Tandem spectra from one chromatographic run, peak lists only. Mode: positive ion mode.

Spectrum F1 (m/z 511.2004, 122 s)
- VERY STRONG, 60-100%: 511.1995	455.1348	184.0724
- STRONG, 25-60%: 493.3469
- MEDIUM, 5-25%: 492.3333	185.0777	124.9984	104.1083
- WEAK, 0-5%: 283.1794	105.1101

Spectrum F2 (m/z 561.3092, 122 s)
- VERY STRONG, 60-100%: 561.3087
- MEDIUM, 5-25%: 59.0643

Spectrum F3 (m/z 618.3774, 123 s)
- VERY STRONG, 60-100%: 531.2752	88.1135
- STRONG, 25-60%: 119.0860
- MEDIUM, 5-25%: 411.1795	397.2026	307.1176	263.1298	133.0654	88.0768
- WEAK, 0-5%: 243.1043	235.1479

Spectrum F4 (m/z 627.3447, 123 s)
- VERY STRONG, 60-100%: 627.3453
- STRONG, 25-60%: 97.0778
- MEDIUM, 5-25%: 609.0497	139.1212

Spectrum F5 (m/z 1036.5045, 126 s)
- VERY STRONG, 60-100%: 531.2735
- STRONG, 25-60%: 1036.5098	548.2972
- MEDIUM, 5-25%: 397.2032
- WEAK, 0-5%: 506.3650	411.1833	307.1201	295.1218	263.1277	243.1040	235.1505	133.0634	119.0861

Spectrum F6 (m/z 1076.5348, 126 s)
- VERY STRONG, 60-100%: 588.3215
- MEDIUM, 5-25%: 1076.5247	546.3472	433.1498
- WEAK, 0-5%: 590.3214	589.3185	532.2585	487.2915	487.2729	100.1115

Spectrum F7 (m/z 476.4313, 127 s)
- VERY STRONG, 60-100%: 476.4294
- STRONG, 25-60%: 296.1994	295.1937
- MEDIUM, 5-25%: 356.2146	100.1134
- WEAK, 0-5%: 459.2809	459.2310	420.2319	418.3014	416.2755	416.2535	416.1456	415.2744	393.2172	393.1752	364.1770	356.2527	355.2444	355.2134	353.2149	314.2075	308.1151	195.1283	133.0860	98.9762	89.0605	83.0855

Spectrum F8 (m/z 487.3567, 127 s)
- VERY STRONG, 60-100%: 487.3579
- STRONG, 25-60%: 281.0705	235.1081
- MEDIUM, 5-25%: 427.2164	217.1002	151.0516
- WEAK, 0-5%: 469.2298	444.2682	430.0858	319.1447	197.0256	149.0300	133.0444	69.0732

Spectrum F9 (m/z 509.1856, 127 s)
- VERY STRONG, 60-100%: 509.1836
- MEDIUM, 5-25%: 492.2224	453.1251	436.1547	321.0259	279.1156	223.0527
- WEAK, 0-5%: 435.1512	397.0624	380.0952	379.0922	378.0898	335.1665	324.0479	323.0261	271.2110	227.0415	215.1499	213.1738	205.0358	193.0342	184.0674	147.0199	142.0729	105.1099	104.1081	88.1213

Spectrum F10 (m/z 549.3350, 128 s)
- VERY STRONG, 60-100%: 532.2768
- STRONG, 25-60%: 119.0858
- MEDIUM, 5-25%: 412.1836	398.2033	264.1299	263.1274	133.0645	120.0890
- WEAK, 0-5%: 531.2783	489.2142	433.1597	411.1824	397.2000	377.0916	308.1219	307.1172	243.1016	236.1511	235.1491	135.0809	134.0680

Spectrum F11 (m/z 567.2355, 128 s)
- VERY STRONG, 60-100%: 59.0620
- STRONG, 25-60%: 532.4438
- MEDIUM, 5-25%: 497.0942	454.8995

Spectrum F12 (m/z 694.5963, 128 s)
- VERY STRONG, 60-100%: 694.5947	579.5344	574.4191
- STRONG, 25-60%: 634.4337
- MEDIUM, 5-25%: 677.4890	573.4105	377.1970	184.0728	100.1133
- WEAK, 0-5%: 650.4282	634.4944	633.4307	593.4065	592.4424	577.4863	577.4588	574.4584	559.4559	510.3509	399.3055	378.1936	164.1221	163.1203	55.0553

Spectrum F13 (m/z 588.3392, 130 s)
- VERY STRONG, 60-100%: 433.1544	100.1127
- MEDIUM, 5-25%: 468.1596	377.0893
- WEAK, 0-5%: 532.2659	528.3066	489.2488	489.2117	321.0266	83.0875

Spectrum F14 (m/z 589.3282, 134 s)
- VERY STRONG, 60-100%: 589.3252
- MEDIUM, 5-25%: 59.0632
- WEAK, 0-5%: 531.2775

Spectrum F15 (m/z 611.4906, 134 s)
- VERY STRONG, 60-100%: 551.4340	295.1927
- MEDIUM, 5-25%: 611.4925	594.4927	576.4693	524.3625	355.2115
- WEAK, 0-5%: 594.4689	569.4164	558.4371	553.2443	551.3440	549.6857	403.3572	355.2325	313.2127	279.2363	277.2146	184.0729	59.0656

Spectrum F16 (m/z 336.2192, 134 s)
- VERY STRONG, 60-100%: 295.1941
- WEAK, 0-5%: 208.0910

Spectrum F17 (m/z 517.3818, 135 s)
- VERY STRONG, 60-100%: 517.3802
- STRONG, 25-60%: 461.1827
- MEDIUM, 5-25%: 500.2596	405.1327	350.1825	349.1698	295.1995	237.1475	223.0504	133.0631
- WEAK, 0-5%: 459.2167	457.2740	414.2676	413.1637	405.1151	369.1585	353.1863	349.0592	321.2411	303.2344	301.2109	296.1902	266.1847	241.1949	239.1629	171.1160	169.1068	159.0807

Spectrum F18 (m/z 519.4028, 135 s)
- VERY STRONG, 60-100%: 519.3956
- STRONG, 25-60%: 459.1988
- MEDIUM, 5-25%: 501.3881	460.2724	460.2439	303.2236	301.2090	295.2008	239.1616
- WEAK, 0-5%: 501.4021	459.2939	437.1977	434.1548	405.2992	378.1124	355.2649	295.1746	263.2018	104.9928	86.0967

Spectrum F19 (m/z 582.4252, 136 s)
- VERY STRONG, 60-100%: 524.3704
- MEDIUM, 5-25%: 582.4241	506.3628	184.0732
- WEAK, 0-5%: 104.1081

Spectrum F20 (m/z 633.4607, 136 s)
- VERY STRONG, 60-100%: 534.2859
- STRONG, 25-60%: 573.4128	100.1120
- MEDIUM, 5-25%: 616.1840	616.1650	573.4487	548.3522	548.3111	546.3572	533.3013	533.2726	516.2885	414.1940	399.2103	355.2796	309.1264	295.1978	279.1240	238.1647	237.1660	135.0855	133.0647	120.0919	119.0871	101.1096
- WEAK, 0-5%: 631.4224	531.2876	265.1365

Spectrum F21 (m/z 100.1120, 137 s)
- VERY STRONG, 60-100%: 100.1145	83.0881	55.0579
- WEAK, 0-5%: 54.8915	53.0411

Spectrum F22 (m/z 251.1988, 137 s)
- VERY STRONG, 60-100%: 149.0265
- STRONG, 25-60%: 177.0456	149.0177	107.0840
- MEDIUM, 5-25%: 233.1561	177.1306	163.1117	149.1344	137.1295	130.9798	124.0506	121.0263	95.0839	93.0728	81.0704
- WEAK, 0-5%: 150.0951	123.1139

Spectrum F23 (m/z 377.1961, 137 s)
- VERY STRONG, 60-100%: 256.9631
- MEDIUM, 5-25%: 377.1922	336.1841	317.0210	274.9695	98.9768
- WEAK, 0-5%: 316.9957	294.1561	214.9499

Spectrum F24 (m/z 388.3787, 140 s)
- VERY STRONG, 60-100%: 388.3818	100.1130
- STRONG, 25-60%: 371.3147	371.2295
- MEDIUM, 5-25%: 328.2318	241.1828	147.0660	133.0895	129.0544	83.0875
- WEAK, 0-5%: 371.1967	371.1042	355.0629	353.3509	327.2245	289.2540	259.1975	111.0381	101.0630	89.0600	55.0613

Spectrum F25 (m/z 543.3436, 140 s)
- VERY STRONG, 60-100%: 543.3436
- MEDIUM, 5-25%: 513.8107	506.3627	104.1073
- WEAK, 0-5%: 506.3302	506.2941	504.7983	503.2425	484.2722	483.2090	483.1935	459.2407	459.2101	447.2151	395.1795	376.0201	375.1542	341.3085	329.2075	323.2320	316.9467	296.0495	240.0998	184.0708	162.9460	125.0020	86.0983	59.0633

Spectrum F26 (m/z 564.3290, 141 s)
- VERY STRONG, 60-100%: 564.3245
- STRONG, 25-60%: 331.1454	235.1504
- MEDIUM, 5-25%: 505.2469	465.2288	465.2063	422.7943	237.1643	220.1242	100.1120
- WEAK, 0-5%: 546.3321	511.4269	504.2530	345.2724	313.1335	282.1567	237.1788	235.1278	234.1380	223.1557	223.1463	131.0898	119.0875	104.1066	83.0860

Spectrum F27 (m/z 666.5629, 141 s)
- VERY STRONG, 60-100%: 666.5606
- STRONG, 25-60%: 562.3151	524.3727
- MEDIUM, 5-25%: 622.3457	621.3194	621.2934	567.4498	546.3794	184.0751	100.1133
- WEAK, 0-5%: 567.2859	565.2523	562.3403	506.3581	506.2842	447.2229	321.2098	104.1032

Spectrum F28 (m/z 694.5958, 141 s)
- VERY STRONG, 60-100%: 694.5977
- STRONG, 25-60%: 579.5365
- MEDIUM, 5-25%: 634.4481	100.1127
- WEAK, 0-5%: 692.4281	636.4525	636.4205	634.4030	634.3560	595.4861	595.2554	546.3534	524.3806	506.3620	315.2470	279.2303	184.0739	83.0861

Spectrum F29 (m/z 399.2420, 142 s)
- VERY STRONG, 60-100%: 338.9637	299.1743	159.0847
- STRONG, 25-60%: 299.1555	243.0969	233.0989	199.0670	175.0614
- MEDIUM, 5-25%: 339.2262	339.1846	281.2479	199.0804	197.1256	120.0845
- WEAK, 0-5%: 57.0736

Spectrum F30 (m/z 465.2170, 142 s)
- VERY STRONG, 60-100%: 331.1447	235.1487
- STRONG, 25-60%: 465.2194	220.1268
- MEDIUM, 5-25%: 405.2252	361.1992	299.1206	281.1047	237.1613	197.0791	195.1131
- WEAK, 0-5%: 259.0064	225.0680	223.1484	208.1234	149.0574	131.0829	119.0842

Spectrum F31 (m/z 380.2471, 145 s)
- VERY STRONG, 60-100%: 321.2108
- STRONG, 25-60%: 380.2465	339.1836
- MEDIUM, 5-25%: 199.0254	185.0109	170.9944
- WEAK, 0-5%: 363.3069	345.1975	322.2140	321.2489	297.2004	297.1347	281.1960	281.1570	281.0996	279.1860	279.0863	241.0683	237.1210	211.0169	209.0845	195.1228	181.0470	156.9766	153.0232	124.9894	112.9904	84.0814

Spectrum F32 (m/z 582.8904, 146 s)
- VERY STRONG, 60-100%: 524.3718
- STRONG, 25-60%: 219.1746
- MEDIUM, 5-25%: 525.3711	506.3579	441.7648	300.2892	184.0729
- WEAK, 0-5%: 582.8902	566.3608	522.6960	442.2596	342.3129	163.1118	104.1081

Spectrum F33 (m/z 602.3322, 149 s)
- VERY STRONG, 60-100%: 602.3354
- STRONG, 25-60%: 433.1540
- MEDIUM, 5-25%: 541.2255	100.1122
- WEAK, 0-5%: 544.3547	542.3577	542.2543	542.2385	542.1464	532.2750	524.3386	504.3058	504.2750	503.2407	482.1796	468.2198	438.1893	421.1936	417.2481	416.2506	377.0951	321.0281	319.2086	244.9930

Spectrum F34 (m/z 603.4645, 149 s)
- VERY STRONG, 60-100%: 603.4661	321.2108
- MEDIUM, 5-25%: 434.1596	433.1585
- WEAK, 0-5%: 543.2475	542.2290	541.2135	533.2623	483.1970	483.1758	440.3581	439.1667	395.1840	395.1634	377.0996	339.2188	101.1125	100.1130	59.0635

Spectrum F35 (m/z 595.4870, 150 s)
- VERY STRONG, 60-100%: 595.4945
- STRONG, 25-60%: 577.4805	560.4799	559.4738	535.2525
- MEDIUM, 5-25%: 578.4761	542.4672	535.3740	524.4666	523.4586	464.3837	435.3497	405.3699	391.3479	319.1900	280.2359	263.2460	100.1125
- WEAK, 0-5%: 550.4666	496.3357	463.3669	436.1759	435.1801	421.3707	320.2677	316.2004	297.2404	283.2580

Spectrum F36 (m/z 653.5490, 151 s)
- VERY STRONG, 60-100%: 653.5415	637.3065
- MEDIUM, 5-25%: 593.2891	581.2509	581.2304	525.1787	88.0783	59.0627
- WEAK, 0-5%: 554.3551	549.2404	419.2757	371.2276	184.0738	88.1136

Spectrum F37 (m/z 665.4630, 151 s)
- VERY STRONG, 60-100%: 665.4612
- STRONG, 25-60%: 100.1127
- WEAK, 0-5%: 659.2930	638.3092	637.3134	629.4008	605.3305	583.3101	532.2788	447.1585	446.1583	318.1459	220.1749	184.0731	83.0856

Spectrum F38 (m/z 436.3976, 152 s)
- VERY STRONG, 60-100%: 436.3967
- MEDIUM, 5-25%: 195.1250	165.0241	149.0224
- WEAK, 0-5%: 335.1816	239.1565	133.0833	100.1115

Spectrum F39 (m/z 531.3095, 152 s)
- VERY STRONG, 60-100%: 119.0858
- MEDIUM, 5-25%: 411.1790	397.2006	307.1184	263.1274	235.1488	133.0647
- WEAK, 0-5%: 529.5817	279.1237	277.1081	261.1110	247.1319	243.1014	237.1621	199.1116	157.1002	135.0802	129.0561	117.0697	111.0438	91.0548

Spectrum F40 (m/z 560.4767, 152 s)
- VERY STRONG, 60-100%: 525.3813	399.2735	371.2433
- STRONG, 25-60%: 560.4702	543.3915	355.2854	227.1278
- MEDIUM, 5-25%: 500.2494	500.1878	327.2535	127.1124	125.0976
- WEAK, 0-5%: 525.3605	461.2448	171.1055	155.1464	155.1358	100.1125	97.1025

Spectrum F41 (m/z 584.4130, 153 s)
- VERY STRONG, 60-100%: 220.1772	219.1738
- WEAK, 0-5%: 567.4651	567.3596	524.2352	511.3029	371.2380	204.1473	203.1390	164.1134	163.1125

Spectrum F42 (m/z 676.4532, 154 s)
- VERY STRONG, 60-100%: 676.4474	616.1763
- MEDIUM, 5-25%: 435.1672	184.0720
- WEAK, 0-5%: 638.3013	637.3170	616.4189	577.3001	557.1756	557.1541	379.1000	185.0974	100.1111

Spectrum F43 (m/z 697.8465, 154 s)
- VERY STRONG, 60-100%: 659.2842	637.3059
- STRONG, 25-60%: 638.3075	581.2421
- MEDIUM, 5-25%: 697.8470	582.2420	525.1841	100.1125
- WEAK, 0-5%: 660.2971	598.5071	526.1833	469.1111	393.0812	337.0236

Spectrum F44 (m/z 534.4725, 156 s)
- VERY STRONG, 60-100%: 534.4712
- MEDIUM, 5-25%: 400.2108	120.0890	119.0867	100.1132
- WEAK, 0-5%: 517.3885	499.2053	474.2007	435.3599	435.2297	427.0766	413.1830	399.2079	398.1994	397.0337	313.2715	310.2113	309.1273	308.1254	265.1286	237.1567	215.1197	134.0705	133.0965	133.0663	122.0988	121.0949	83.0841

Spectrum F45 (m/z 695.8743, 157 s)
- VERY STRONG, 60-100%: 638.3079	637.3023
- STRONG, 25-60%: 581.2419
- MEDIUM, 5-25%: 695.8708	655.3336	654.3351	582.2458	525.1746	100.1124	59.0631
- WEAK, 0-5%: 687.2826	639.3036	580.5350	526.1788	469.1087	393.0860	337.0289	337.0142

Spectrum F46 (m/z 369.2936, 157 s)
- VERY STRONG, 60-100%: 369.2977	309.2103
- MEDIUM, 5-25%: 270.1387
- WEAK, 0-5%: 327.2198	308.2226	197.1236	155.0805

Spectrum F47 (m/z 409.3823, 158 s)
- VERY STRONG, 60-100%: 392.3464
- STRONG, 25-60%: 196.1238	195.1231
- MEDIUM, 5-25%: 149.0271	134.0879	133.0845	89.0604
- WEAK, 0-5%: 391.3578	349.2310	349.2047	327.1993	325.1855	309.2047	209.1405	178.1178	177.1126	170.0650	152.0970	151.0919	107.0719	90.0644	71.0847	57.0765

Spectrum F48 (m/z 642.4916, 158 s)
- VERY STRONG, 60-100%: 642.4927
- MEDIUM, 5-25%: 625.5132	100.1134
- WEAK, 0-5%: 625.2944	586.2590	582.3524	582.3268	582.2519	561.4911	415.2294	133.0871	111.0907	83.0839	55.0581

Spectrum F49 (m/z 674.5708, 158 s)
- VERY STRONG, 60-100%: 674.5646
- MEDIUM, 5-25%: 639.4236	614.4493	601.3745	575.4655	100.1124
- WEAK, 0-5%: 614.4170	614.3872	483.3643	184.0703	144.1072	143.1510	83.0834	55.0544

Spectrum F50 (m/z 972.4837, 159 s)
- VERY STRONG, 60-100%: 637.3022
- STRONG, 25-60%: 654.3295
- MEDIUM, 5-25%: 972.4753	581.2380
- WEAK, 0-5%: 638.3152	635.2618	525.1724

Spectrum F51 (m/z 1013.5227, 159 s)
- VERY STRONG, 60-100%: 736.4060	637.3008
- STRONG, 25-60%: 1013.5170
- MEDIUM, 5-25%: 654.3278	581.2375
- WEAK, 0-5%: 974.9484	974.9133	737.4169	660.2932	638.3034	525.1746	100.1116

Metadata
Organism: Homo sapiens
Treatment: peak exercise
Method: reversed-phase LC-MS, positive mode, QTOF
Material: plasma
Clinical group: scleroderma, low risk of PAH
Data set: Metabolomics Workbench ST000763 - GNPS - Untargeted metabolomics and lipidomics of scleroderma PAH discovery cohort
